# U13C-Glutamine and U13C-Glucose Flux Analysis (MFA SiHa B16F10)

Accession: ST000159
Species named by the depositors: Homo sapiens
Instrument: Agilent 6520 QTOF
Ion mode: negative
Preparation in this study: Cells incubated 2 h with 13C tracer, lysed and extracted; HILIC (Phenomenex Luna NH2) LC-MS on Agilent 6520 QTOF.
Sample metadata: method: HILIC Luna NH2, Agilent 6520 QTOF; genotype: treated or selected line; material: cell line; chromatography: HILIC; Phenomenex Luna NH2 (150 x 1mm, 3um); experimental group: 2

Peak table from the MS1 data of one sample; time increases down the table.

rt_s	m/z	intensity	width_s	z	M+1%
1157	177.036	1.5e3	43	-	-
1158	236.867	1.7e3	10	-	-
1159	371.865	1.1e3	21	-	-
1160	259.921	1.5e3	35	-	-
1160	318.886	1.1e3	25	-	-
1162	332.864	1.3e3	10	-	-
1162	314.876	1.2e3	14	-	-
1163	188.907	2.5e3	15	-	-
1163	983.001	1.5e3	156	-	-
1163	285.097	1.4e3	41	-	-
1163	395.865	1.3e3	21	-	-
1163	249.020	1.3e3	11	-	-
1163	325.021	1.1e3	10	-	-
1164	414.860	1.5e3	10	-	-
1164	358.881	1.5e3	18	-	-
1165	254.899	2.5e3	20	-	-
1165	348.853	1.4e3	11	-	-
1165	276.879	1.1e3	12	-	-
1166	345.010	2.9e3	19	-	-
1166	276.874	1.1e3	29	-	-
1167	371.868	1.3e3	35	-	-
1169	412.826	1.9e3	6	-	-
1170	382.967	1.4e3	20	-	-
1170	208.071	1.3e3	45	-	-
1171	174.058	1.6e3	12	-	-
1171	193.050	1.5e3	18	-	-
1171	447.275	1.4e3	187	-	-
1172	212.912	3.0e3	225	-	-
1173	312.890	1.4e3	10	-	-
1173	247.047	1.2e3	17	-	-
1175	233.045	1.8e3	9	-	-
1175	216.914	1.2e3	7	-	-
1177	188.907	2.3e3	7	-	-
1177	174.061	1.4e3	10	-	-
1178	259.921	1.8e3	26	-	-
1178	249.022	1.3e3	10	-	-
1180	447.033	1.4e3	21	-	-
1180	475.840	1.3e3	34	-	-
1180	439.872	1.1e3	4	-	-
1180	271.095	1.1e3	11	-	-
1181	332.861	1.3e3	7	-	-
1182	442.017	1.6e3	23	-	-
1182	308.836	1.6e3	20	-	-
1182	196.993	1.4e3	50	-	-
1183	247.046	1.1e3	7	-	-
1184	433.294	2.2e3	241	-	-
1184	230.859	1.6e3	39	-	-
1185	188.904	2.4e3	24	-	-
1185	318.888	1.6e3	15	-	-
1186	330.847	1.5e3	34	-	-
1186	348.854	1.3e3	46	-	-
1187	380.904	1.4e3	46	-	-
1188	254.959	2.3e3	76	-	-
1188	192.951	1.7e3	20	-	-
1188	309.087	1.7e3	24	-	-
1188	275.106	1.4e3	110	-	-
1190	271.883	1.2e3	32	-	-
1191	150.943	2.0e3	65	-	-
1193	254.899	2.3e3	11	-	-
1193	248.972	1.9e3	70	-	-
1195	270.931	2.7e3	43	-	-
1197	211.915	1.4e3	119	-	-
1198	271.885	1.4e3	16	-	-
1198	249.021	1.3e3	8	-	-
1199	364.889	1.8e3	58	1	34
1199	177.035	1.2e3	7	-	-
1199	461.290	1.1e3	80	-	-
1199	168.964	1.1e3	102	-	-
1200	214.914	3.5e3	16	-	-
1200	308.840	1.6e3	11	-	-
1200	486.995	1.1e3	4	-	-
1201	233.044	2.0e3	25	-	-
1201	285.098	1.2e3	23	-	-
1201	314.876	1.1e3	8	-	-
1201	208.069	1.1e3	13	-	-
1202	230.860	1.2e3	48	-	-
1203	288.910	2.3e3	98	-	-
1203	174.058	1.9e3	37	-	-
1203	332.864	1.7e3	15	-	-
1204	330.844	1.4e3	11	-	-
1204	192.068	1.2e3	34	-	-
1205	271.879	1.1e3	11	-	-
1206	285.096	1.2e3	29	-	-
1207	364.890	1.7e3	20	-	-
1207	402.011	1.3e3	21	-	-
1207	519.930	1.1e3	24	-	-
1209	481.976	2.7e3	21	-	-
1209	196.993	1.7e3	11	-	-
1209	308.836	1.5e3	6	-	-
1210	486.986	2.0e3	13	-	-
1210	312.986	1.3e3	57	-	-
1210	447.275	1.3e3	22	-	-
1211	176.925	3.2e3	15	-	-
1211	409.019	1.2e3	7	-	-
1212	208.934	3.3e3	126	-	-
1213	249.021	1.2e3	7	-	-
1214	271.096	1.3e3	38	-	-
1215	191.020	1.9e3	86	-	-
1215	188.906	1.8e3	39	-	-
1215	308.840	1.3e3	6	-	-
1216	528.948	1.6e3	10	-	-
1216	311.092	1.1e3	22	-	-
1217	330.898	2.0e3	19	-	-
1217	693.726	1.6e3	20	2	69
1217	483.965	1.5e3	25	-	-
1217	407.013	1.3e3	14	-	-
1217	424.971	1.3e3	13	-	-
1218	525.935	2.8e3	24	-	-
1218	486.979	2.6e3	19	-	-
1218	158.927	2.0e3	30	-	-
1218	411.024	1.4e3	25	-	-
1218	198.956	1.3e3	43	-	-
1218	459.307	1.2e3	47	-	-
1219	490.987	2.7e3	21	-	-
1219	520.914	2.5e3	21	-	-
1219	511.986	1.8e3	8	-	-
1219	275.883	1.2e3	10	-	-
1219	524.930	1.1e3	15	-	-
1220	252.921	1.2e3	22	-	-
1220	445.968	1.1e3	24	-	-
1221	330.846	1.2e3	16	-	-
1221	406.008	1.1e3	6	-	-
1222	259.922	2.1e3	44	-	-
1222	330.901	2.0e3	8	-	-
1222	526.937	1.9e3	26	-	-
1222	485.978	1.6e3	24	-	-
1222	550.954	1.3e3	22	-	-
1222	542.907	1.2e3	10	-	-
1222	694.230	1.1e3	20	-	-
1222	554.963	1.1e3	29	-	-
1223	312.897	3.3e3	41	-	-
1223	264.009	1.5e3	16	-	-
1223	216.915	1.2e3	15	-	-
1223	587.936	1.2e3	9	-	-
1223	196.993	1.1e3	20	-	-
1224	512.003	2.6e3	19	-	-
1224	547.942	2.4e3	18	-	-
1224	353.861	2.0e3	6	-	-
1224	484.969	1.8e3	26	-	-
1224	311.090	1.5e3	16	-	-
1224	529.962	1.3e3	20	-	-
1225	307.079	3.1e3	144	-	-
1225	309.086	2.4e3	145	-	-
1225	504.944	2.0e3	23	-	-
1225	410.017	1.9e3	10	-	-
1225	311.094	1.3e3	8	-	-
1225	475.302	1.1e3	57	-	-
1226	346.056	2.2e3	24	-	-
1226	233.041	1.5e3	8	-	-
1226	528.957	1.4e3	10	-	-
1226	177.030	1.2e3	42	-	-
1226	552.958	1.2e3	9	-	-
1227	354.856	3.1e3	51	-	-
1227	565.930	3.0e3	26	1	27
1227	528.965	1.8e3	15	-	-
1227	310.090	1.8e3	34	-	-
1227	150.941	1.7e3	32	-	-
1227	253.019	1.5e3	11	-	-
1227	434.971	1.1e3	61	-	-
1228	448.002	2.8e3	23	-	-
1228	195.031	2.3e3	156	-	-
1228	581.897	1.4e3	18	-	-
1228	432.034	1.1e3	24	-	-
1229	413.854	2.1e3	13	-	-
1229	134.047	1.5e3	25	-	-
1229	351.073	1.4e3	12	-	-
1230	176.926	3.0e3	18	-	-
1230	549.949	2.3e3	25	-	-
1230	570.949	2.1e3	26	1	36
1230	453.020	1.9e3	23	-	-
1230	174.060	1.6e3	16	-	-
1231	436.969	2.1e3	30	-	-
1231	544.938	1.5e3	16	-	-
1231	265.005	1.1e3	42	-	-
1232	312.984	1.5e3	76	-	-
1232	552.957	1.2e3	14	-	-
1233	596.813	1.2e3	21	-	-
1234	312.902	3.0e3	5	-	-
1234	436.969	2.1e3	201	-	-
1234	545.943	1.5e3	29	-	-
1234	581.902	1.3e3	11	-	-
1234	211.915	1.3e3	11	-	-
1235	196.991	1.1e3	24	-	-
1236	270.931	2.5e3	28	-	-
1236	253.021	1.8e3	88	-	-
1236	275.883	1.3e3	6	-	-
1237	176.926	3.5e3	66	-	-
1237	500.840	3.2e3	30	-	-
1238	432.265	1.2e3	20	-	-
1238	514.947	1.1e3	261	-	-
1239	276.929	1.2e3	52	-	-
1240	233.044	1.7e3	26	-	-
1240	285.096	1.2e3	7	-	-
1240	348.853	1.2e3	6	-	-
1241	276.879	1.8e3	55	-	-
1242	273.883	2.4e3	224	-	-
1242	150.941	1.6e3	49	-	-
1242	314.887	1.5e3	13	-	-
1242	208.069	1.1e3	30	-	-
1243	260.920	1.7e3	16	-	-
1243	159.892	1.1e3	34	-	-
1244	211.916	1.1e3	27	-	-
1245	379.910	1.5e3	29	-	-
1245	596.812	1.3e3	11	-	-
1245	550.767	1.2e3	46	-	-
1246	428.837	1.2e3	87	-	-
1247	432.832	1.4e3	42	-	-
1248	330.899	2.0e3	28	-	-
1248	431.834	1.5e3	70	-	-
1249	358.879	1.5e3	86	-	-
1249	193.052	1.2e3	19	-	-
1249	285.100	1.2e3	20	-	-
1250	314.879	1.5e3	17	-	-
1250	271.882	1.3e3	43	-	-
1250	491.800	1.1e3	23	-	-
1253	312.897	3.1e3	31	1	22
1253	348.858	1.4e3	14	-	-
1253	379.907	1.1e3	57	-	-
1254	966.997	2.2e3	26	1	25
1254	248.869	1.6e3	32	-	-
1254	492.797	1.3e3	70	-	-
1254	295.893	1.3e3	10	-	-
1255	999.919	1.7e3	44	1	33
1255	295.888	1.1e3	59	-	-
1255	308.834	1.1e3	8	-	-
1256	705.990	2.9e3	27	-	-
1256	416.269	1.2e3	95	1	36
1257	177.038	1.5e3	15	-	-
1257	595.790	1.1e3	7	-	-
1260	432.830	1.4e3	38	-	-
1260	364.891	1.4e3	10	-	-
1260	276.927	1.2e3	34	-	-
1260	319.887	1.1e3	56	-	-
1261	235.922	1.1e3	57	-	-
1262	880.021	2.1e3	26	1	27
1262	983.001	1.7e3	33	-	-
1262	691.972	1.3e3	22	-	-
1262	255.233	1.3e3	70	-	-
1263	233.047	1.7e3	32	-	-
1264	332.874	1.4e3	16	-	-
1264	348.859	1.3e3	45	-	-
1266	317.892	1.1e3	16	-	-
1267	379.906	1.4e3	9	-	-
1267	193.052	1.2e3	13	-	-
1268	501.834	1.6e3	8	-	-
1268	271.880	1.4e3	27	-	-
1268	192.068	1.3e3	35	-	-
1268	1030.012	1.2e3	26	-	-
1269	233.041	1.8e3	11	-	-
1269	537.802	1.3e3	9	-	-
1269	191.019	1.2e3	39	-	-
1269	285.096	1.1e3	24	-	-
1269	192.070	1.1e3	19	-	-
1270	312.899	3.3e3	7	-	-
1271	254.955	1.9e3	12	-	-
1272	356.848	1.2e3	67	-	-
1273	254.902	2.5e3	6	-	-
1273	447.275	1.3e3	116	-	-
1274	177.033	1.3e3	25	-	-
1275	640.778	1.1e3	7	1	48
1276	374.856	1.7e3	107	-	-
1276	248.970	1.3e3	5	-	-
1276	319.885	1.1e3	9	-	-
1277	317.894	1.2e3	11	-	-
1278	442.019	1.2e3	10	-	-
1278	196.994	1.1e3	8	-	-
1278	211.915	1.1e3	12	-	-
1279	212.913	2.3e3	143	-	-
1279	596.813	1.9e3	6	-	-
1279	521.981	1.8e3	24	-	-
1279	348.854	1.2e3	11	-	-
1280	254.960	2.1e3	23	-	-
1280	449.290	1.7e3	270	-	-
1280	208.072	1.2e3	9	-	-
1280	188.903	1.2e3	18	-	-
1281	637.790	1.2e3	14	-	-
1281	452.824	1.1e3	33	-	-
1282	526.998	1.8e3	22	-	-
1282	595.797	1.3e3	19	-	-
1284	264.011	1.3e3	11	-	-
1284	310.088	1.1e3	7	-	-
1285	550.691	1.6e3	15	2	59
1286	362.898	1.1e3	28	-	-
1287	314.920	1.1e3	6	-	-
1288	550.186	1.7e3	21	1	55
1288	216.919	1.2e3	39	-	-
1290	330.902	1.7e3	14	-	-
1291	233.043	1.9e3	10	-	-
1291	275.105	1.2e3	58	-	-
1291	340.898	1.1e3	16	-	-
1292	516.811	1.2e3	23	-	-
1292	196.992	1.1e3	53	-	-
1293	288.909	1.2e3	7	-	-
1294	413.856	3.4e3	16	-	-
1294	314.887	1.9e3	8	-	-
1294	330.849	1.9e3	21	-	-
1295	264.007	1.3e3	26	-	-
1296	285.097	1.2e3	21	-	-
1297	177.036	1.3e3	11	-	-
1297	492.800	1.1e3	31	-	-
1298	332.874	1.4e3	9	-	-
1299	551.813	1.1e3	7	-	-
1300	376.854	1.3e3	11	-	-
1300	312.979	1.1e3	10	-	-
1301	330.898	1.9e3	20	-	-
1301	459.309	1.1e3	35	-	-
1302	276.928	1.3e3	40	-	-
1302	550.189	1.2e3	5	-	-
1303	276.880	1.9e3	11	-	-
1303	314.922	1.2e3	10	-	-
1304	233.040	1.5e3	16	-	-
1304	208.070	1.2e3	28	-	-
1304	516.820	1.1e3	12	-	-
1305	348.858	1.5e3	78	-	-
1305	310.089	1.3e3	35	-	-
1306	350.864	2.3e3	26	-	-
1306	254.960	2.1e3	15	-	-
1306	174.058	1.9e3	141	-	-
1306	275.107	1.1e3	21	-	-
1306	248.870	1.1e3	61	-	-
1307	413.858	3.3e3	13	-	-
1307	332.880	1.7e3	12	-	-
1308	253.020	1.7e3	20	-	-
1308	478.833	1.6e3	11	-	-
1308	597.817	1.6e3	10	-	-
1308	516.814	1.4e3	7	-	-
1308	381.905	1.2e3	39	-	-
1308	211.914	1.1e3	13	-	-
1309	134.973	1.7e3	113	-	-
1310	374.856	2.0e3	24	-	-
1311	176.927	3.2e3	8	-	-
1311	317.891	1.5e3	63	-	-
1311	175.954	1.1e3	36	-	-
1311	452.829	1.1e3	10	-	-
1312	310.090	1.1e3	48	-	-
1312	630.791	1.1e3	42	-	-
1313	233.045	1.6e3	19	-	-
1314	260.919	3.1e3	115	-	-
1314	198.954	1.6e3	101	-	-
1314	491.802	1.3e3	50	-	-
1315	330.899	1.8e3	35	-	-
1315	376.855	1.1e3	13	-	-
1315	362.894	1.1e3	6	-	-
1316	348.863	1.3e3	9	-	-
1317	350.859	2.2e3	21	-	-
1317	314.885	1.7e3	8	-	-
1317	285.047	1.5e3	120	-	-
1318	208.071	1.3e3	85	-	-
1320	597.824	1.3e3	13	-	-
1321	193.054	1.4e3	26	-	-
1321	350.908	1.2e3	12	-	-
1322	408.828	1.2e3	14	-	-
1323	195.911	3.1e3	10	-	-
1323	596.816	2.6e3	43	-	-
1323	374.859	1.7e3	9	-	-
1325	492.801	1.2e3	23	-	-
1326	233.045	1.6e3	10	-	-
1326	392.853	1.5e3	16	-	-
1326	285.049	1.3e3	25	-	-
1326	674.789	1.1e3	35	-	-
1327	254.957	2.1e3	27	-	-
1327	452.821	1.2e3	29	-	-
1327	177.034	1.2e3	28	-	-
1329	314.881	2.0e3	10	-	-
1329	597.815	1.3e3	9	-	-
1329	168.963	1.2e3	80	-	-
1329	376.856	1.1e3	15	-	-
1331	296.879	1.2e3	8	-	-
1332	216.920	1.1e3	10	-	-
1333	176.896	3.1e3	15	-	-
1333	177.040	1.1e3	17	-	-
1334	433.296	1.4e3	41	-	-
1336	581.812	1.5e3	64	-	-
1337	264.007	1.4e3	57	-	-
1338	408.824	1.3e3	37	-	-
1338	422.859	1.2e3	17	-	-
1338	271.881	1.2e3	58	-	-
1338	576.821	1.1e3	40	-	-
1339	195.935	1.2e3	8	-	-
1340	332.884	2.0e3	13	-	-
1340	233.046	1.6e3	8	-	-
1340	538.801	1.1e3	20	-	-
1340	630.792	1.1e3	57	-	-
1341	192.070	1.1e3	16	-	-
1342	432.832	1.7e3	105	-	-
1342	983.002	1.2e3	32	-	-
1343	561.818	1.5e3	55	-	-
1343	491.801	1.2e3	14	-	-
1343	216.917	1.2e3	18	-	-
1343	376.852	1.1e3	16	-	-
1344	198.953	1.4e3	21	-	-
1344	362.896	1.2e3	41	-	-
1344	285.095	1.1e3	13	-	-
1345	176.922	2.9e3	10	-	-
1345	254.958	1.9e3	20	-	-
1345	516.815	1.8e3	5	-	-
1345	491.807	1.1e3	30	-	-
1346	350.911	1.4e3	23	-	-
1347	314.887	2.2e3	12	-	-
1347	275.108	1.5e3	38	-	-
